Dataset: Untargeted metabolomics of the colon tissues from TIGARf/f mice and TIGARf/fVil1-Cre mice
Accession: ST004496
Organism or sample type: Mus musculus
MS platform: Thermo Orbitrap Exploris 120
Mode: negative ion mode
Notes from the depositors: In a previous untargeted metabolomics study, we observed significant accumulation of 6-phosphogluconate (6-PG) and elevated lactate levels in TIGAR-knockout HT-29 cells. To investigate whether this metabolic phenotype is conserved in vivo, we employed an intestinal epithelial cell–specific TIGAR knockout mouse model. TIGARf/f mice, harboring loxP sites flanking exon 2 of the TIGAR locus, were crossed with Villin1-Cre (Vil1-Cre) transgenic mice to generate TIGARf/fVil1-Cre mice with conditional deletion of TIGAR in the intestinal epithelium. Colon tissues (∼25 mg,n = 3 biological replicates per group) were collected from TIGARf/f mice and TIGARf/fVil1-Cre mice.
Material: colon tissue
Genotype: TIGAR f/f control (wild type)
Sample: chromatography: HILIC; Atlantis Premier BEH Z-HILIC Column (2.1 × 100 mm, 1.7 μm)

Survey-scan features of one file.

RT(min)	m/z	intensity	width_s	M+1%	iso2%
0.01	112.0517	5.5e5	5	-	-
0.04	126.9051	3.5e5	3	-	-
0.04	168.9893	2.2e6	2	-	-
0.05	85.0043	3.6e5	2	-	-
0.06	143.9915	3.6e5	6	-	-
0.08	89.0244	4.6e5	4	-	-
0.10	168.9894	2.1e6	6	-	-
0.11	141.0170	1.8e6	3	-	-
0.14	89.0244	4.5e5	4	-	-
0.15	126.9051	3.9e5	6	-	-
0.15	85.0043	4.6e5	2	-	-
0.18	143.9915	3.7e5	13	-	-
0.19	112.0517	4.5e5	2	-	-
0.19	85.0043	3.3e5	4	-	-
0.21	141.0170	1.9e6	5	-	-
0.21	112.0517	4.5e5	2	-	-
0.21	83.0251	3.9e5	14	-	-
0.21	126.9050	3.9e5	2	-	-
0.23	126.9050	3.6e5	1	-	-
0.25	85.0044	3.7e5	3	-	-
0.25	126.9051	3.6e5	2	-	-
0.29	85.0043	4.6e5	2	-	-
0.30	89.0244	4.6e5	6	-	-
0.33	83.0251	4.0e5	3	-	-
0.33	168.9894	2.6e6	15	-	-
0.33	141.0169	2.1e6	4	-	-
0.34	655.4214	2.2e6	2	50	-
0.34	595.1535	1.4e6	2	-	-
0.34	723.1784	9.9e5	2	34	-
0.34	787.1906	8.7e5	1	-	-
0.34	387.1557	6.8e5	1	-	-
0.34	112.0517	5.1e5	7	-	-
0.34	851.2028	3.7e5	1	-	-
0.34	534.2626	3.0e6	1	32	-
0.34	443.2470	2.6e6	2	22	-
0.34	327.1458	2.5e6	2	19	-
0.34	461.3633	2.5e6	2	31	-
0.34	661.4392	2.5e6	2	47	-
0.34	439.2850	2.1e6	2	25	-
0.34	462.2049	2.1e6	2	23	-
0.34	659.1658	1.8e6	1	28	-
0.34	433.1401	1.5e6	2	-	-
0.34	165.0408	1.1e6	2	-	-
0.34	445.3684	1.1e6	1	-	-
0.34	91.0220	1.0e6	2	-	-
0.34	969.5539	9.7e5	1	-	-
0.34	537.2627	9.5e5	2	-	-
0.34	947.5719	9.1e5	1	-	-
0.34	580.3390	8.8e5	2	-	-
0.34	407.2949	8.4e5	2	-	-
0.34	118.3215	8.4e5	1	-	-
0.34	564.3438	8.0e5	1	-	-
0.34	518.2674	7.8e5	1	-	-
0.34	531.1410	7.7e5	1	-	-
0.34	718.4168	6.5e5	1	-	-
0.34	431.3525	6.1e5	2	-	-
0.34	444.3194	5.2e5	1	-	-
0.34	209.1547	4.7e5	1	-	-
0.34	88.0404	4.0e5	3	-	-
0.34	437.2905	3.2e6	1	-	-
0.34	301.1662	3.0e6	2	-	-
0.34	447.3475	2.4e6	2	33	-
0.34	513.3220	2.2e6	1	27	-
0.34	434.2657	1.5e6	2	-	-
0.34	457.2495	1.1e6	2	-	-
0.34	463.3789	1.1e6	2	-	-
0.34	388.1547	1.1e6	1	-	-
0.34	439.3060	1.0e6	2	-	-
0.34	437.2404	9.8e5	1	-	-
0.34	415.3060	8.7e5	1	-	-
0.34	219.1754	8.3e5	1	-	-
0.34	277.1660	8.0e5	2	-	-
0.34	505.2717	7.9e5	1	-	-
0.34	478.1996	7.8e5	2	-	-
0.34	596.3342	6.5e5	1	-	-
0.34	458.2589	6.5e5	2	-	-
0.34	487.2618	5.9e5	1	-	-
0.34	298.1295	4.9e5	1	-	-
0.34	94.2823	4.6e5	1	-	-
0.34	475.3278	4.5e5	1	-	-
0.34	529.3531	4.0e5	1	-	-
0.34	73.0295	3.9e5	7	-	-
0.35	531.3689	2.5e6	3	38	-
0.35	459.2303	2.0e6	2	-	-
0.35	265.1268	1.6e6	2	-	-
0.35	841.5024	1.5e6	2	61	-
0.35	477.3580	1.5e6	2	-	-
0.35	250.1448	1.4e6	1	-	-
0.35	433.2145	1.3e6	2	-	-
0.35	819.5179	1.2e6	1	68	-
0.35	507.2880	8.8e5	1	-	-
0.35	421.2261	6.9e5	1	-	-
0.35	485.2820	6.6e5	1	-	-
0.35	471.2670	6.3e5	1	-	-
0.35	389.2903	5.9e5	1	-	-
0.35	869.5334	5.2e5	1	-	-
0.35	465.3043	2.2e6	1	-	-
0.35	337.3112	1.9e6	2	-	-
0.35	817.5025	1.7e6	2	73	-
0.35	413.2903	7.9e5	1	-	-
0.35	247.1339	7.3e5	1	-	-
0.35	527.3040	5.6e5	1	-	-
0.36	235.1703	2.4e6	3	-	-
0.36	335.2956	2.3e6	2	-	-
0.36	475.2613	1.9e6	3	-	-
0.36	500.3376	1.5e6	2	-	-
0.36	627.4996	1.3e6	4	-	-
0.36	361.3106	1.1e6	1	-	-
0.36	395.2433	9.7e5	2	-	-
0.36	547.3636	7.9e5	1	-	-
0.36	211.1340	3.4e6	2	-	-
0.36	293.1791	3.3e6	2	-	-
0.36	493.3089	2.9e6	1	-	-
0.36	387.2513	2.6e6	3	-	-
0.36	761.5724	2.4e6	2	-	-
0.36	116.9286	2.3e6	2	-	-
0.36	409.2355	2.3e6	5	-	-
0.36	503.3739	2.2e6	2	-	-
0.36	413.2668	2.1e6	2	-	-
0.36	737.5724	2.1e6	2	-	-
0.36	479.2833	2.0e6	2	-	-
0.36	239.0596	1.9e6	1	-	-
0.36	656.5006	1.8e6	1	56	-
0.36	416.2414	1.8e6	2	-	-
0.36	233.1183	1.8e6	1	-	-
0.36	479.3737	1.7e6	3	-	-
0.36	695.4525	1.7e6	2	-	-
0.36	459.3112	1.5e6	2	-	-
0.36	439.1889	1.4e6	1	-	-
0.36	411.2512	1.1e6	1	-	-
0.37	358.2826	3.6e6	2	-	-
0.37	388.2101	3.5e6	2	-	-
0.37	629.4550	2.2e6	4	65	-
0.37	475.3425	2.2e6	2	-	-
0.37	460.3509	2.2e6	2	-	-
0.37	251.1652	2.2e6	2	-	-
0.37	678.4848	2.0e6	2	-	-
0.37	203.0741	1.9e6	4	-	-
0.37	443.3163	1.8e6	3	-	-
0.37	414.2254	1.4e6	1	-	-
0.37	224.0279	1.4e6	2	-	-
0.37	535.4002	8.3e5	1	-	-
0.37	341.2692	2.8e6	4	-	-
0.37	653.4552	2.3e6	3	-	-
0.37	763.5872	1.7e6	3	-	-
0.37	481.2991	1.4e6	2	-	-
0.38	605.4549	2.1e6	4	-	-
0.38	293.2485	2.0e6	4	-	-
0.38	631.4710	2.0e6	2	-	-
0.38	75.8084	1.6e6	3	-	-
0.38	70.3124	1.5e6	3	-	-
0.38	740.5916	1.4e6	3	-	-
0.38	654.4851	1.2e6	2	-	-
0.38	607.4708	2.7e6	4	-	-
0.38	533.3846	2.6e6	4	-	-
0.38	157.0239	2.0e6	1	-	-
0.38	457.2956	1.8e6	4	-	-
0.38	445.3318	1.8e6	3	-	-
0.38	531.3325	1.4e6	5	-	-
0.38	401.2806	1.1e6	2	-	-
0.39	347.2585	3.0e6	2	-	-
0.39	771.4024	2.7e6	1	-	-
0.39	484.3031	1.9e6	2	-	-
0.39	390.2678	1.8e6	3	-	-
0.39	606.9150	1.6e6	4	-	-
0.39	234.1624	1.1e6	3	-	-
0.39	360.1083	3.4e6	2	-	-
0.39	337.1082	2.4e6	3	-	-
0.39	205.1961	2.1e6	4	-	-
0.39	191.1805	2.0e6	4	-	-
0.39	229.1961	1.6e6	4	-	-
0.39	299.2016	3.0e6	2	-	-
0.39	606.9254	1.8e6	2	-	-
0.40	615.3898	3.4e6	2	-	-
0.40	239.2017	3.3e6	3	-	-
0.40	386.2377	2.2e6	5	-	-
0.40	373.2379	2.1e6	2	-	-
0.40	549.3796	2.0e6	4	-	-
0.40	207.1390	1.0e6	4	-	-
0.40	407.2563	2.7e6	1	-	-
0.40	557.4561	2.3e6	4	48	-
0.40	243.0696	2.2e6	1	-	-
0.40	559.4719	1.8e6	4	-	-
0.40	329.1065	1.8e6	1	-	-
0.40	445.1862	1.7e6	4	-	-
0.40	317.2121	1.6e6	4	-	-
0.41	249.1860	3.4e6	2	-	-
0.41	388.2522	2.7e6	4	-	-
0.41	581.4550	2.3e6	4	-	-
0.41	840.5756	2.3e6	5	-	-
0.41	149.0608	2.2e6	5	-	-
0.41	533.3483	2.1e6	5	-	-
0.41	265.2173	1.9e6	3	-	-
0.41	325.2750	1.7e6	3	-	-
0.41	459.3113	1.3e6	4	-	-
0.41	89.0244	1.2e6	2	-	-
0.41	358.2415	1.1e6	2	-	-
0.41	362.2365	3.3e6	3	-	-
0.41	583.4707	1.8e6	5	-	-
0.41	323.2592	1.6e6	3	-	-
0.41	244.0438	1.6e6	1	-	-
0.41	283.1104	1.5e6	1	-	-
0.41	294.2155	1.3e6	3	-	-
0.41	473.3631	9.3e5	2	-	-
0.42	461.3632	3.0e6	3	31	-
0.42	255.2423	1.6e6	2	-	-
0.42	275.2017	1.1e6	3	-	-
0.42	168.9894	3.2e6	5	-	-
0.42	185.1546	2.6e6	1	-	-
0.42	816.5758	2.1e6	5	78	-
0.42	195.1391	1.7e6	6	-	-
0.42	841.5790	1.2e6	3	-	-
0.42	471.3476	1.2e6	3	-	-
0.42	343.2270	1.1e6	2	-	-
0.42	387.2397	9.2e5	2	-	-
0.42	125.0972	8.1e5	1	-	-
0.42	331.2565	5.8e5	2	-	-
0.43	349.0019	1.3e6	1	-	-
0.43	277.1809	1.3e6	2	-	-
0.43	169.0870	1.1e6	2	-	-
0.43	535.3638	8.9e5	3	-	-
0.43	437.2671	7.0e5	2	-	-
0.43	138.0197	3.2e6	1	-	-
0.43	447.3475	2.2e6	4	-	-
0.43	269.0455	2.0e6	2	-	-
0.43	325.1574	8.0e5	2	-	-
0.43	864.5756	6.3e5	2	-	-
0.43	866.5904	5.6e5	2	-	-
0.43	121.0295	3.4e6	1	-	-
0.43	393.0643	3.1e6	2	19	-
0.43	211.1703	2.3e6	3	-	-
0.43	263.0053	1.8e6	1	-	-
0.43	255.0663	1.6e6	1	-	-
0.43	409.2720	1.5e6	2	-	-
0.43	108.0455	1.4e6	1	-	-
0.43	178.0509	1.4e6	1	-	-
0.43	371.1526	7.1e5	2	-	-
0.43	205.1598	6.2e5	3	-	-
0.43	493.3532	3.8e5	4	-	-
0.44	229.0175	2.1e6	1	-	-
0.44	339.9770	1.7e6	1	-	-
0.44	244.1013	1.6e6	1	-	-
0.44	283.2278	1.4e6	2	-	-
0.44	150.0561	1.3e6	1	-	-
0.44	255.1967	1.2e6	4	-	-
0.44	285.2436	1.1e6	3	-	-
0.44	285.0769	9.5e5	1	-	-
0.44	179.1078	9.4e5	2	-	-
0.44	549.3432	9.4e5	2	-	-
0.44	349.2376	9.1e5	3	-	-
0.44	538.2787	8.6e5	2	-	-
0.44	341.2147	8.5e5	2	-	-
0.44	303.1602	7.3e5	3	-	-
0.44	657.5465	5.1e5	2	-	-
0.44	245.0125	3.4e6	1	-	-
0.44	209.1547	1.4e6	4	-	-
0.44	253.1810	1.2e6	2	-	-
0.44	445.3319	1.2e6	5	33	-
0.44	842.5901	1.0e6	2	50	-
0.44	261.1861	9.8e5	2	-	-
0.44	299.1418	8.9e5	2	-	-
0.44	818.5893	8.8e5	2	-	-
0.44	438.2702	6.5e5	3	-	-
0.44	251.0958	6.0e5	2	-	-
0.44	838.5602	5.9e5	2	-	-
0.44	456.1774	4.8e5	2	-	-
0.44	361.1143	4.6e5	2	-	-
0.44	575.4677	3.9e5	2	-	-
0.44	262.1482	3.9e5	1	-	-
0.45	277.1445	1.8e6	2	24	-
0.45	537.3195	1.8e6	4	-	-
0.45	131.0713	1.6e6	1	-	-
0.45	257.2122	1.3e6	3	-	-
0.45	319.1915	1.2e6	2	-	-
0.45	84.9906	1.1e6	1	-	-
0.45	630.3411	1.0e6	3	-	-
0.45	129.0558	6.3e5	2	-	-
0.45	708.4455	6.0e5	2	-	-
0.45	423.2514	5.4e5	3	-	-
0.45	423.0750	4.8e5	2	-	-
0.45	344.2881	3.6e5	2	-	-
0.45	788.5444	3.4e5	2	-	-
0.45	301.1446	3.3e6	2	22	-
0.45	540.2941	2.0e6	2	-	-
0.45	384.9710	1.9e6	87	-	-
0.45	435.3112	1.6e6	4	32	-
0.45	373.2743	1.2e6	4	-	-
0.45	105.9895	9.0e5	1	-	-
0.45	423.2383	6.8e5	2	-	-
0.45	551.3044	5.8e5	4	-	-
0.46	363.0174	3.5e6	2	16	-
0.46	470.2990	2.0e6	4	-	-
0.46	253.0507	1.9e6	2	21	-
0.46	273.0768	9.5e5	3	-	-
0.46	174.0560	7.0e5	3	-	-
0.46	255.2243	4.6e5	2	-	-
0.46	335.0231	3.8e5	1	-	-
0.46	283.0612	1.4e6	2	-	-
0.46	183.0047	1.4e6	1	-	-
0.46	489.3583	8.0e5	6	-	-
0.46	596.3568	7.3e5	5	-	-
0.46	344.2073	7.2e5	5	-	-
0.46	217.0176	6.6e5	1	-	-
0.46	534.3072	5.2e5	2	-	-
0.46	913.6555	5.1e5	2	-	-
0.46	116.9286	3.9e5	3	-	-
0.46	608.3573	3.8e5	1	-	-
0.47	261.1133	3.6e6	2	20	-
0.47	406.0210	2.5e6	1	-	-
0.47	248.1326	1.6e6	2	-	-
0.47	235.1373	1.5e6	2	-	-
0.47	359.2258	1.3e6	5	-	-
0.47	345.2101	1.3e6	4	-	-
0.47	431.3162	1.2e6	5	35	-
0.47	248.9897	1.1e6	1	-	-
0.47	271.1088	1.0e6	1	-	-
0.47	361.2413	9.1e5	1	-	-
0.47	403.2850	7.3e5	4	-	-
0.47	499.3067	6.2e5	5	-	-
0.47	201.0227	5.3e5	2	-	-
0.47	606.3410	5.1e5	4	-	-
0.47	194.0459	4.9e5	1	-	-
0.47	438.2164	4.5e5	2	-	-
0.47	101.0608	4.0e5	2	-	-
0.47	831.6146	3.5e5	2	-	-
0.47	162.9824	3.4e6	1	-	-
0.47	183.1391	2.6e6	2	12	-
0.47	325.2021	2.5e6	6	26	-
0.47	267.1966	2.4e6	3	24	-
0.47	141.0169	1.3e6	6	-	-
0.47	380.9740	1.2e6	1	-	-
0.47	209.0675	8.9e5	1	-	-
0.47	338.1795	8.1e5	2	-	-
0.47	443.3164	7.6e5	5	-	-
0.47	911.6404	6.3e5	2	-	-
0.47	275.1436	6.2e5	2	-	-
0.47	343.0252	5.8e5	1	-	-
0.47	445.2958	3.8e5	2	-	-
0.48	343.2848	9.4e5	5	-	-
0.48	272.0962	9.2e5	2	-	-
0.48	844.4075	9.1e5	2	72	-
0.48	720.3791	8.2e5	1	-	-
0.48	196.0616	6.1e5	1	-	-
0.48	425.3057	5.4e5	3	-	-
0.48	513.2888	4.0e5	2	-	-
0.48	165.0557	3.7e5	2	-	-
0.48	555.2422	3.5e5	1	-	-
0.48	234.9741	2.0e6	1	-	-
0.48	215.0020	1.9e6	1	-	-
0.48	227.1653	1.2e6	4	-	-
0.48	268.0649	1.0e6	2	-	-
0.48	287.0231	5.8e5	1	-	-
0.48	491.3739	4.9e5	4	-	-
0.48	85.0043	4.8e5	2	-	-
0.48	220.1468	4.0e5	2	-	-
0.48	420.2752	3.9e5	2	-	-
0.48	315.2541	3.4e6	3	24	-
0.48	485.3270	2.8e6	5	28	-
0.48	403.0965	2.2e6	2	-	-
0.48	301.0566	1.5e6	1	-	-
0.48	309.1707	1.5e6	3	-	-
0.48	287.1687	1.4e6	2	-	-
0.48	387.1015	1.4e6	1	-	-
0.48	816.3765	8.1e5	1	-	-
0.48	472.2185	7.8e5	3	-	-
0.48	221.1217	5.8e5	1	-	-
0.48	234.1169	5.4e5	1	-	-
0.48	222.1581	5.3e5	2	-	-
0.48	433.2205	4.1e5	1	-	-
0.48	442.3041	3.7e5	4	-	-
0.49	241.1810	3.4e6	3	-	-
0.49	243.1966	3.0e6	2	-	-
0.49	239.1263	1.5e6	1	-	-
0.49	99.0088	1.5e6	2	-	-
0.49	608.3937	1.4e6	3	-	-
0.49	477.3581	1.2e6	2	-	-
0.49	978.6799	9.2e5	3	43	-
0.49	585.3523	9.2e5	3	-	-
0.49	417.3006	8.8e5	3	-	-
0.49	559.3044	8.4e5	4	-	-
0.49	260.1439	6.9e5	1	-	-
0.49	514.2631	5.6e5	2	-	-
0.49	664.3810	4.8e5	2	-	-
0.49	636.4245	4.3e5	2	-	-
0.49	169.1234	2.1e6	2	-	-
0.49	109.0295	1.4e6	2	-	-
0.49	164.0717	9.0e5	1	-	-
0.49	215.1288	6.9e5	3	-	-
0.49	652.4562	6.2e5	1	-	-
0.49	195.1754	5.8e5	4	-	-
0.49	596.3931	4.8e5	2	-	-
0.49	583.3368	3.8e5	1	-	-
0.50	501.3220	3.7e6	2	37	-
0.50	245.0489	3.3e6	1	-	-
0.50	487.3427	3.2e6	2	31	-
0.50	538.3511	1.6e6	3	-	-
0.50	606.3779	1.6e6	2	-	-
0.50	952.6640	1.3e6	1	45	-
0.50	291.1602	1.1e6	2	-	-
0.50	154.0227	1.1e6	1	-	-
